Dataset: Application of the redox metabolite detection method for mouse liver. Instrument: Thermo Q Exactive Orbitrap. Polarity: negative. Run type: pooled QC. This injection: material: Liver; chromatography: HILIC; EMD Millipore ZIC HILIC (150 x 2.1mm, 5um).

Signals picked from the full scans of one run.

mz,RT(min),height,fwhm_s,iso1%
115.076,0.26,3.9e5,11,-
91.022,0.28,5.8e5,9,-
121.029,0.43,4.6e5,18,-
115.076,0.51,4.0e5,5,-
91.022,0.53,6.1e5,20,3
76.970,0.53,2.0e5,8,-
100.986,0.61,2.1e5,48,-
151.040,0.63,1.6e5,196,-
115.076,0.66,4.0e5,11,-
129.092,0.66,1.8e5,51,-
133.087,0.66,1.6e5,193,-
121.029,0.68,4.1e5,15,-
94.981,0.76,2.5e6,14,-
121.030,0.76,4.0e5,14,-
87.045,0.79,1.7e5,33,-
115.076,0.81,4.1e5,8,-
112.986,0.81,2.5e5,36,-
135.971,0.84,8.5e5,44,3
116.929,0.86,3.6e5,12,-
115.076,0.89,3.9e5,5,-
94.981,0.94,2.4e6,11,-
157.123,0.96,9.1e5,95,-
91.022,0.96,6.2e5,12,3
89.024,0.96,3.3e5,30,5
93.035,0.96,1.7e5,33,-
121.030,1.04,4.1e5,14,-
143.108,1.06,9.9e5,51,-
91.022,1.06,5.8e5,6,-
76.970,1.09,2.3e5,11,-
114.936,1.09,2.0e5,14,-
91.022,1.14,5.6e5,8,-
115.077,1.16,4.3e5,18,-
94.981,1.21,2.5e6,17,-
114.936,1.21,2.1e5,5,-
121.030,1.31,4.1e5,8,-
114.936,1.31,2.3e5,8,-
105.936,1.31,2.0e5,42,-
115.076,1.34,4.3e5,21,-
87.045,1.34,1.7e5,62,-
121.029,1.41,4.0e5,6,-
91.022,1.49,6.4e5,20,-
93.035,1.59,2.0e5,62,-
94.981,1.61,2.6e6,21,-
135.971,1.61,8.4e5,51,-
100.986,1.61,2.2e5,27,-
114.936,1.64,1.5e5,8,-
115.076,1.69,4.1e5,6,-
112.986,1.69,2.6e5,59,-
101.061,1.69,2.0e5,95,-
105.936,1.69,1.5e5,68,-
143.108,1.74,1.0e6,44,-
885.555,1.77,6.8e5,9,52
810.533,1.77,1.9e5,8,44
834.532,1.77,1.8e5,8,46
747.521,1.77,1.7e5,9,62
121.029,1.79,4.2e5,24,-
857.524,1.79,2.3e5,9,58
762.513,1.82,7.0e5,15,47
115.076,1.82,4.4e5,18,-
738.511,1.82,2.9e5,18,49
766.544,1.82,2.5e5,19,-
298.943,1.84,1.6e6,6,5
327.233,1.84,2.0e5,9,-
788.526,1.84,1.6e5,15,47
303.233,1.86,1.5e5,10,20
866.561,1.87,1.2e6,18,52
818.560,1.89,2.2e6,21,48
842.561,1.89,1.3e6,18,50
279.233,1.89,7.7e5,15,17
91.022,1.89,6.1e5,13,-
121.029,1.89,4.0e5,4,-
846.592,1.89,3.3e5,28,55
816.544,1.89,2.9e5,16,43
840.546,1.89,1.9e5,16,50
239.060,1.89,1.6e5,25,-
374.245,1.91,1.5e6,12,-
422.997,1.91,7.2e5,9,18
379.007,1.92,6.3e5,9,17
153.997,1.92,2.2e5,12,-
408.981,1.94,3.8e5,9,14
364.991,1.94,3.6e5,9,17
375.249,1.94,3.3e5,12,13
121.029,1.96,4.4e5,7,-
821.578,1.96,3.2e5,28,-
870.592,1.96,2.7e5,22,-
100.986,1.96,1.7e5,18,-
599.321,1.99,1.9e5,13,35
226.018,2.01,6.3e5,9,12
171.139,2.01,7.4e5,95,-
584.358,2.06,5.1e5,16,31
480.310,2.06,2.1e5,15,27
157.123,2.09,9.9e5,596,-
582.343,2.09,1.8e5,15,26
201.023,2.09,1.5e5,9,-
498.290,2.11,1.6e5,12,32
321.044,2.11,3.0e5,9,17
452.279,2.13,2.6e5,13,-
171.139,2.14,1.1e6,63,-
556.327,2.14,1.0e6,15,28
212.002,2.14,2.7e5,12,8
